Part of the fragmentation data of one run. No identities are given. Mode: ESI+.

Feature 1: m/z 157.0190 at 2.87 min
143.073 100
142.064 31
141.067 12
140.051 15
117.069 10
116.050 10
115.056 70
115.048 21
99.010 16
91.055 12

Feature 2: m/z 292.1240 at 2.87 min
230.174 34
210.078 100
192.069 43
165.087 6
164.069 20
160.994 9
160.986 8
102.102 7
102.095 15
70.066 8

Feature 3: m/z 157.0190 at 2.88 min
143.074 100
142.074 4
142.063 19
140.045 8
117.062 6
115.062 13
115.053 32
99.009 11
91.063 7
91.055 10

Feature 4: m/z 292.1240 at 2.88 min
274.205 12
230.189 22
230.176 100
211.080 12
210.080 69
210.072 31
204.977 12
192.068 25
184.081 11
164.070 15

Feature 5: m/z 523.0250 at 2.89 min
358.025 3
357.020 23
339.023 4
295.027 7
294.034 2
293.036 2
227.010 2
210.006 8
209.002 100
165.013 21

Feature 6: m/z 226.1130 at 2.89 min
167.994 8
154.002 12
145.014 18
144.076 8
144.065 32
102.996 8
101.025 8
93.989 100
92.026 7
79.992 56

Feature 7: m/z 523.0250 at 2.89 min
358.030 2
358.016 3
357.021 18
339.025 2
295.025 3
294.035 2
210.009 5
209.003 100
166.019 2
165.014 14

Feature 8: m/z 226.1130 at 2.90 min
167.994 9
149.032 7
145.013 28
127.086 16
126.056 16
117.005 5
101.025 25
93.998 27
93.988 100
79.991 49

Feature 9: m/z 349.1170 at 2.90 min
349.115 35
303.150 34
291.138 19
268.082 24
259.120 100
222.077 17
217.106 53
134.978 15
100.110 61
83.083 15

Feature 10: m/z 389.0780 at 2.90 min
285.057 40
273.099 40
268.064 20
240.084 25
215.055 94
215.041 23
204.995 34
204.983 100
160.987 32
84.083 26

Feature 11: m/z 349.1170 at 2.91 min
303.141 29
269.017 17
268.095 21
268.083 19
261.127 33
259.136 19
259.117 57
258.125 22
100.116 100
83.085 16

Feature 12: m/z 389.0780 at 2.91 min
308.083 13
285.060 38
273.092 25
215.065 16
215.052 28
204.982 100
174.148 13
160.991 11
140.072 10
130.092 10

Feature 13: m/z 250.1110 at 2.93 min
208.145 14
190.119 18
169.079 12
168.095 15
168.077 30
168.065 100
162.123 13
153.082 12
124.041 11
122.063 23

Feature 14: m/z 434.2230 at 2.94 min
434.220 19
321.177 25
276.042 19
273.079 22
272.189 18
255.082 21
213.160 47
176.095 100
158.092 21
158.085 16

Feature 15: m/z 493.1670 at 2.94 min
493.160 45
447.189 100
432.201 44
431.206 31
349.113 54
331.101 29
285.111 34
263.038 31
250.090 32
181.064 33

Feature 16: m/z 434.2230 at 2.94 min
275.149 41
259.169 60
233.127 39
213.162 63
200.125 42
176.092 100
158.085 79
140.068 39
132.102 56
86.062 56

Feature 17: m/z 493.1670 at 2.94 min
448.186 38
447.190 72
431.198 77
431.182 94
381.075 39
349.113 77
347.139 84
331.105 100
331.091 76
280.057 43

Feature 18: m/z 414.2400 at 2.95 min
308.212 33
280.152 21
265.186 13
264.181 14
253.167 11
233.132 14
220.150 15
177.132 16
176.132 100
114.092 45

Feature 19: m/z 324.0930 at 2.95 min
307.127 6
306.132 6
265.091 10
260.088 6
227.086 7
226.086 100
192.107 6
127.070 7
125.086 6
122.026 6

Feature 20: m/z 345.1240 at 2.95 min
272.089 57
264.093 82
224.037 54
218.122 54
167.088 45
146.059 100
139.078 53
127.069 49
113.059 47
109.068 50

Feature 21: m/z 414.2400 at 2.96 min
400.148 32
378.169 47
264.180 100
221.156 49
220.154 99
176.130 72
174.094 26
151.076 22
114.097 95
114.089 23

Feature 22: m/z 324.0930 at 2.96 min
249.166 12
242.124 17
238.110 11
237.066 10
226.088 100
201.048 12
174.063 9
156.097 10
138.077 11
134.063 9

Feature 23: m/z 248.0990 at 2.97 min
204.152 5
167.060 9
167.051 5
166.052 100
158.101 6
143.040 5
124.048 15
124.036 6
107.073 5
106.066 5

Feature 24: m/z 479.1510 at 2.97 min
465.171 39
444.229 52
433.174 63
394.253 100
355.122 39
347.095 57
332.971 49
317.106 44
259.120 52
230.120 36

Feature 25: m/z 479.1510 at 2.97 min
458.333 25
449.245 25
361.148 45
347.094 100
343.138 39
317.175 25
271.021 26
248.742 25
227.115 26
125.031 42

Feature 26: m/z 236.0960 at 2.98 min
188.065 9
174.144 7
154.058 55
154.049 100
146.099 7
131.071 7
121.091 8
112.118 8
109.058 8
79.057 8

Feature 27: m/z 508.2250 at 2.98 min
491.182 38
419.211 100
409.146 43
391.223 70
249.106 42
245.080 35
209.106 57
177.055 43
110.072 86
110.067 40

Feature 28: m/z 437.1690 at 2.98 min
419.209 39
379.160 88
372.119 100
338.126 34
324.135 50
275.163 40
266.058 38
208.926 41
138.054 38
137.060 31

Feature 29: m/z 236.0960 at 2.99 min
218.161 15
155.063 16
154.057 33
154.048 100
150.964 24
148.041 30
132.077 19
121.111 19
108.047 23
105.078 23

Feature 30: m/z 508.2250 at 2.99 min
490.272 34
429.181 37
419.205 38
411.114 54
319.142 35
238.103 35
228.126 41
227.110 32
210.113 33
110.072 100

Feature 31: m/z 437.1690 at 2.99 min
437.167 100
378.130 13
293.126 13
292.214 15
244.045 29
159.000 16
148.078 13
121.086 20
113.062 15
110.075 16

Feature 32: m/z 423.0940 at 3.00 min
288.124 69
286.105 100
282.095 14
262.152 13
254.107 22
206.096 32
205.091 45
195.071 14
175.043 14
160.014 16

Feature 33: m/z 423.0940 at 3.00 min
288.119 99
286.108 77
286.098 25
279.134 25
217.110 22
206.077 22
205.097 100
205.086 82
203.050 25
156.140 38

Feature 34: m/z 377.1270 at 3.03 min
318.114 62
296.083 18
292.135 23
261.109 19
260.104 100
190.101 16
187.042 11
158.056 18
148.956 12
98.074 12

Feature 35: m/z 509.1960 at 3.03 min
492.223 54
465.198 27
421.160 28
347.132 27
333.100 100
318.169 88
269.114 34
236.098 44
213.070 39
190.080 36

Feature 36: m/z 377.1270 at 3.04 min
377.128 17
318.109 30
292.128 36
260.123 17
260.102 100
234.080 16
214.057 15
194.031 15
177.050 19
129.067 18

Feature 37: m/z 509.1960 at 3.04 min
509.196 90
463.114 66
394.052 71
348.139 54
343.850 51
338.091 49
309.140 90
282.044 93
230.150 100
193.056 61

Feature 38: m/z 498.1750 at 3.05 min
498.174 17
337.159 12
337.146 15
336.147 100
336.136 30
308.957 12
274.140 10
232.032 17
127.043 10
105.041 11

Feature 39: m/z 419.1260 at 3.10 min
361.183 47
361.123 100
358.209 47
303.135 47
301.130 54
257.094 91
249.129 54
228.084 64
222.072 47
206.058 47

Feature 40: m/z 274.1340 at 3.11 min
157.051 100
156.102 25
134.043 18
116.034 51
101.065 10
101.059 17
99.004 14
88.040 51
83.088 12
74.025 35

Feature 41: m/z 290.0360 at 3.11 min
198.060 28
198.051 33
171.066 15
170.061 74
155.070 11
154.064 100
148.042 17
142.068 16
123.008 15
120.046 28

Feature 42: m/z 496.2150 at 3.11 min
478.242 65
478.216 100
478.183 45
451.173 50
434.091 34
421.101 44
395.454 73
357.062 63
315.171 54
261.166 40

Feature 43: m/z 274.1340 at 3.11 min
192.073 22
185.083 24
157.052 79
134.046 25
134.039 33
116.034 100
101.066 24
101.058 35
99.009 37
88.042 38

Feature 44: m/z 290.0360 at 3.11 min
244.059 13
198.060 17
198.053 43
180.051 14
172.073 9
170.059 53
154.065 100
148.040 23
132.044 13
120.046 14

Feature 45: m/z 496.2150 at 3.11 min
460.210 72
334.100 57
334.085 61
302.149 54
252.128 100
239.028 61
166.041 54
146.128 57
144.108 70
120.088 88

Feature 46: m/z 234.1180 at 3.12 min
219.126 16
216.145 19
188.145 24
162.090 46
159.109 18
153.069 26
152.083 16
152.071 100
132.080 15
119.089 21

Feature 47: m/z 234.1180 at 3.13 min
216.141 15
190.077 11
189.082 13
175.101 12
160.108 11
153.075 13
152.071 100
133.099 17
125.062 10
95.069 10

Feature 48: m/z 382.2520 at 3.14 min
365.127 9
364.077 13
336.155 9
323.170 8
145.100 11
101.112 10
100.113 100
83.086 22
70.070 9
55.056 8

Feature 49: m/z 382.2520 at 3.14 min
274.153 11
252.998 17
236.126 11
226.138 9
207.068 9
189.044 11
142.972 13
100.117 72
100.111 100
83.088 11

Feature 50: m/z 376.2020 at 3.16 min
335.156 13
295.149 15
229.164 23
228.169 39
228.159 100
210.152 15
210.143 12
174.158 12
174.148 12
156.153 11

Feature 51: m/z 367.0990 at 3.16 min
321.136 19
321.122 52
277.099 68
248.128 20
233.068 100
230.049 21
215.058 33
189.050 26
165.031 17
145.012 20

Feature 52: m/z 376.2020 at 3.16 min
341.072 12
340.213 10
294.136 17
276.092 13
246.175 11
229.166 11
228.161 100
210.149 17
162.103 13
139.089 10

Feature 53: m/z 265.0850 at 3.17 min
248.058 18
139.074 25
136.109 19
135.103 18
134.097 20
134.072 16
124.121 20
121.073 15
121.065 39
91.055 100

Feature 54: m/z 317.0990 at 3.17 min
282.096 82
276.123 20
275.115 100
257.168 14
246.092 34
180.041 14
164.077 17
151.070 20
150.054 25
114.090 14

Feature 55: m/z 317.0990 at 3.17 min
282.103 29
275.119 100
254.164 12
246.092 12
236.094 20
235.037 19
169.084 12
164.078 33
153.102 12
83.056 32

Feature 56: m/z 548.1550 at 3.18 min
417.223 2
397.067 2
387.127 20
386.124 100
369.113 10
368.113 10
358.223 2
351.102 3
350.100 11
306.119 1

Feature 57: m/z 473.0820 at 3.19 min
350.072 9
312.057 28
311.072 15
311.053 100
205.099 10
180.135 9
156.080 9
107.052 9
89.063 21
69.034 9

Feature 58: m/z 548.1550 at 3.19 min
502.191 4
397.082 4
387.147 3
387.128 17
386.122 100
368.115 17
350.111 7
350.099 18
311.180 3
85.033 3

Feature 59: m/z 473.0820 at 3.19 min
355.112 12
323.924 13
312.061 20
311.060 39
311.049 100
185.046 19
166.073 13
163.068 11
155.075 12
132.109 11

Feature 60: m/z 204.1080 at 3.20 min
189.116 20
186.133 26
171.106 14
164.071 13
161.073 18
160.114 31
146.097 100
105.079 25
105.070 19
103.051 12

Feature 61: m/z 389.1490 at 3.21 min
389.148 11
381.834 14
303.143 14
285.058 45
261.099 12
215.052 100
200.178 14
197.046 12
179.030 12
147.090 22

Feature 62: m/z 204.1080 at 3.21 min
176.110 30
172.121 50
161.059 46
160.114 49
146.105 84
146.094 100
137.028 37
119.055 80
106.075 34
105.072 54

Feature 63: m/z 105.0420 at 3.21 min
103.058 30
103.049 6
79.056 8
79.052 5
78.036 5
77.038 100
65.040 9
51.029 21
50.013 5

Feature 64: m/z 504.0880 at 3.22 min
384.095 3
383.091 12
362.135 2
342.191 2
339.103 3
307.068 7
307.057 4
306.060 100
162.016 11
144.005 3

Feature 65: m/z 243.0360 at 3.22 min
215.072 90
197.055 11
169.064 28
149.024 100
147.094 10
141.069 12
121.032 31
121.026 10
107.051 7
91.054 9

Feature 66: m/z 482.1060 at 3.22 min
266.061 8
140.034 69
127.044 10
123.025 6
122.024 100
109.027 4
97.032 5
97.026 7
94.028 9
81.041 4

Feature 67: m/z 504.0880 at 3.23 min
383.110 5
383.093 4
339.121 5
307.060 9
306.060 100
282.153 3
240.065 3
162.023 6
162.013 3
144.005 3

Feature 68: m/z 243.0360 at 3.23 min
215.072 100
201.125 8
197.066 17
169.064 15
160.910 8
149.023 92
148.048 9
147.045 15
122.033 9
121.029 18

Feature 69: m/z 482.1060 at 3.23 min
438.111 6
266.077 10
266.066 33
141.037 7
140.035 71
127.043 13
122.023 100
109.028 12
97.034 9
94.027 10

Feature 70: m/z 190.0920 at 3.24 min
162.101 45
162.091 85
149.081 30
148.118 72
148.110 100
147.102 80
146.098 95
132.083 51
120.083 62
91.055 55

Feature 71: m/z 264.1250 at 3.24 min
247.086 14
246.147 13
218.163 18
211.083 16
179.097 16
165.067 12
158.100 12
134.098 100
124.041 37
119.088 23

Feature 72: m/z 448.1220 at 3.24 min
287.083 16
286.100 39
286.088 78
278.024 16
269.087 20
250.071 100
202.126 15
170.045 40
152.044 31
152.033 16

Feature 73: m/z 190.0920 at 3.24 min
162.092 89
148.113 100
147.104 64
146.100 40
132.086 8
132.077 10
120.080 25
116.049 11
107.056 7
107.049 9

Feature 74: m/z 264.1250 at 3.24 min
246.147 11
183.081 10
151.134 15
149.030 16
136.937 9
135.101 15
135.056 14
134.096 100
124.042 15
123.018 9

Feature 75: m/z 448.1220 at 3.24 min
354.123 23
293.074 21
287.093 16
286.123 22
286.093 56
268.090 43
251.076 19
250.073 100
170.048 62
129.108 16

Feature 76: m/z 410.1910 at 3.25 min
410.192 44
356.180 45
343.653 50
302.144 58
266.186 85
237.122 74
228.167 63
203.052 100
177.057 66
127.070 47

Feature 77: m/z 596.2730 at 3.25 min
578.275 31
458.108 33
411.108 25
402.219 39
276.190 65
276.175 69
258.170 62
240.162 100
231.083 32
222.155 25

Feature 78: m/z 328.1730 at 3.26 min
311.126 43
265.033 11
253.071 13
246.150 17
224.147 13
215.069 11
205.989 12
204.983 100
156.109 12
116.069 14

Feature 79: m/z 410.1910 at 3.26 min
367.144 75
366.168 58
307.115 33
280.119 57
266.193 100
266.179 36
261.147 40
248.094 32
203.049 44
127.078 45

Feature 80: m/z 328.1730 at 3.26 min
246.015 4
242.071 4
226.106 6
205.989 11
204.983 100
181.878 4
169.023 6
160.994 7
150.107 4
149.033 13

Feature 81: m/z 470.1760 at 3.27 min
470.174 14
453.114 6
386.995 5
357.289 7
317.078 6
227.183 7
165.094 7
126.065 19
126.055 100
108.046 88

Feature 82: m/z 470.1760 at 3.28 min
387.992 4
308.069 6
290.138 9
273.101 4
263.962 5
217.015 5
126.063 33
126.056 95
109.050 6
108.045 100

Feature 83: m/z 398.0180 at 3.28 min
381.182 7
357.020 100
339.004 6
335.079 6
329.027 18
322.100 6
311.017 7
278.158 9
244.167 13
173.083 7

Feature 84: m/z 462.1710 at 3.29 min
444.191 21
426.199 10
426.177 27
331.113 8
331.100 9
300.145 8
237.148 6
236.129 100
154.049 25
139.039 6

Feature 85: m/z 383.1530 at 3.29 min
347.165 22
209.138 21
208.133 66
190.121 50
140.032 36
126.055 71
122.022 41
110.093 23
108.080 100
94.030 22

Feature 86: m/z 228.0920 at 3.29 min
144.109 6
128.045 19
128.034 100
123.084 6
106.066 5
100.046 5
100.039 25
83.089 8
82.032 14
81.071 7

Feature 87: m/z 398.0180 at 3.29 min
380.198 10
358.021 15
357.037 23
357.017 100
329.034 16
318.177 11
311.018 31
256.195 11
153.118 9
152.081 9

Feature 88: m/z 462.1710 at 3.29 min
444.192 19
444.175 9
426.173 12
349.110 12
332.176 10
237.138 10
237.130 20
236.132 100
154.050 19
139.042 9

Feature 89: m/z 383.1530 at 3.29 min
208.144 16
208.136 47
190.126 22
140.035 22
126.055 55
122.028 23
122.021 11
110.095 41
108.081 100
108.043 15

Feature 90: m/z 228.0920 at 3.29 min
129.035 12
129.026 14
128.044 47
128.033 100
123.090 10
110.024 10
100.049 17
100.041 29
82.029 46
72.044 12

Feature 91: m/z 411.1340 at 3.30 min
411.129 76
393.173 26
367.137 37
353.086 17
271.153 16
269.117 22
231.107 15
228.162 42
203.069 16
203.056 100

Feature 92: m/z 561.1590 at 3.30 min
550.521 6
521.085 6
426.742 6
398.200 6
390.109 14
389.107 100
329.103 6
329.087 15
287.126 14
283.152 6

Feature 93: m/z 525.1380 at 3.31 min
508.185 48
507.183 40
489.201 32
445.166 52
380.103 74
379.110 44
357.141 28
331.102 66
319.035 35
274.077 100

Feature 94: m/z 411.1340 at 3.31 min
365.189 27
330.094 41
254.079 26
245.124 25
229.171 26
203.063 31
203.054 100
193.180 57
139.084 55
112.111 39

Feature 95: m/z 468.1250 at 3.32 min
386.976 23
385.973 100
341.982 14
295.974 7
270.002 7
251.993 12
149.022 16
127.059 6
126.055 70
108.045 80

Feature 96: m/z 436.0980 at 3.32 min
419.209 4
419.174 3
375.205 3
337.021 19
127.056 4
126.056 88
109.049 8
108.052 22
108.044 100
100.119 4

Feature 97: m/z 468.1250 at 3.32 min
386.979 18
385.973 95
341.984 6
279.984 7
269.999 9
251.990 10
242.008 5
149.024 18
126.056 100
108.044 98

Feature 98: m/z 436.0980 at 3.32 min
419.175 2
377.168 3
337.023 15
333.152 3
211.074 3
149.024 4
127.068 3
127.058 4
126.056 81
108.046 100

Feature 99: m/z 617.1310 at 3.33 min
600.144 21
599.139 100
581.129 18
564.129 3
527.111 3
521.112 3
509.106 6
498.114 3
497.107 9
479.095 5

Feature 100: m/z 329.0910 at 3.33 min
248.101 9
228.095 9
205.984 36
204.981 100
200.083 8
167.034 12
160.991 25
151.079 9
110.979 9
100.027 9

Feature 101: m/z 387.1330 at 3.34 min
354.006 16
335.120 15
225.106 24
207.103 100
207.094 54
203.059 40
203.049 39
183.148 17
181.146 16
143.034 18

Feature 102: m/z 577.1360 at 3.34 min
577.139 31
559.142 26
542.143 24
481.114 36
457.120 100
439.099 28
429.520 28
427.106 72
403.092 24
379.080 47

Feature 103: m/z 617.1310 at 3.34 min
600.145 33
599.140 100
582.146 6
581.132 16
581.109 5
527.126 11
509.101 9
498.118 5
497.107 13
479.092 4

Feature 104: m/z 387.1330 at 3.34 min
387.128 24
240.274 16
225.115 13
207.107 34
207.100 100
203.054 75
162.103 15
142.090 21
127.079 19
126.057 16

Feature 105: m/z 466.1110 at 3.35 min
385.969 64
318.115 18
317.049 19
314.003 17
268.082 76
250.078 35
181.056 99
181.048 100
124.044 28
124.036 42

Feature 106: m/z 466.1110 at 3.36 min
422.239 9
318.116 14
268.072 13
221.124 9
207.065 8
181.067 16
181.051 100
124.046 9
124.040 22
123.084 11

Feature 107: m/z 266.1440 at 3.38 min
248.196 20
166.096 63
166.083 16
166.057 17
138.091 100
124.078 20
120.088 28
120.080 69
107.050 22
103.056 16

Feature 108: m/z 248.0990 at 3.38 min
202.160 15
202.120 24
177.111 16
172.125 20
166.087 100
163.100 26
149.090 12
146.062 13
145.089 20
135.110 32

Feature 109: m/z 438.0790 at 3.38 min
375.206 12
277.064 18
259.992 16
249.070 11
140.040 28
140.033 26
122.024 100
109.028 11
94.035 21
94.027 25

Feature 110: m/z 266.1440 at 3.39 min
166.128 14
166.092 19
139.091 19
138.093 85
121.081 13
121.072 13
121.062 16
120.083 100
107.048 23
79.062 13

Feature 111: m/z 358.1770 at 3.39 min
331.153 7
277.110 7
262.169 7
241.076 10
214.154 10
213.004 19
133.084 10
103.040 100
100.109 11
89.060 32

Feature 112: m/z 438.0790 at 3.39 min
291.118 16
291.105 22
277.061 18
221.093 14
189.133 16
140.040 22
140.032 27
139.092 15
122.024 100
94.035 37

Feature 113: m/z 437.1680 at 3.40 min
333.162 32
305.159 57
303.147 43
271.115 37
215.095 53
148.103 25
140.037 34
122.030 100
122.022 64
97.033 34

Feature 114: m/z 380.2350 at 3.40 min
266.184 100
230.178 42
219.067 5
189.135 5
153.114 6
146.099 4
132.038 5
107.045 4
102.096 4
89.062 4

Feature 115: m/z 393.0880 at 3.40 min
376.262 100
375.177 75
349.187 70
346.044 54
335.116 55
266.195 52
266.180 64
256.127 58
149.026 72
123.006 80

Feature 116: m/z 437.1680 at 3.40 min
392.140 63
349.184 58
305.153 100
303.140 78
287.149 63
239.109 56
233.108 61
217.104 88
211.089 76
122.020 56

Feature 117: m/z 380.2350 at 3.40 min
380.238 9
267.197 7
266.185 100
255.088 6
230.184 13
230.176 14
219.065 5
190.062 10
176.072 5
119.091 5

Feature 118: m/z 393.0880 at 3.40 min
375.180 57
266.194 81
266.182 96
263.140 40
216.086 100
182.088 55
169.013 37
125.073 76
123.006 49
121.086 36

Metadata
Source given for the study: cover crops
Preparation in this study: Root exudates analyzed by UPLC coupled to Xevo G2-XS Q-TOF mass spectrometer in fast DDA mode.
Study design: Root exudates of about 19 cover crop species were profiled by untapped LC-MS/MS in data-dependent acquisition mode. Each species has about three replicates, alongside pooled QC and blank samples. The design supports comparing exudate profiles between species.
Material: root exudate
Title: CoverCrop RootExudates LCMS/MS DDA
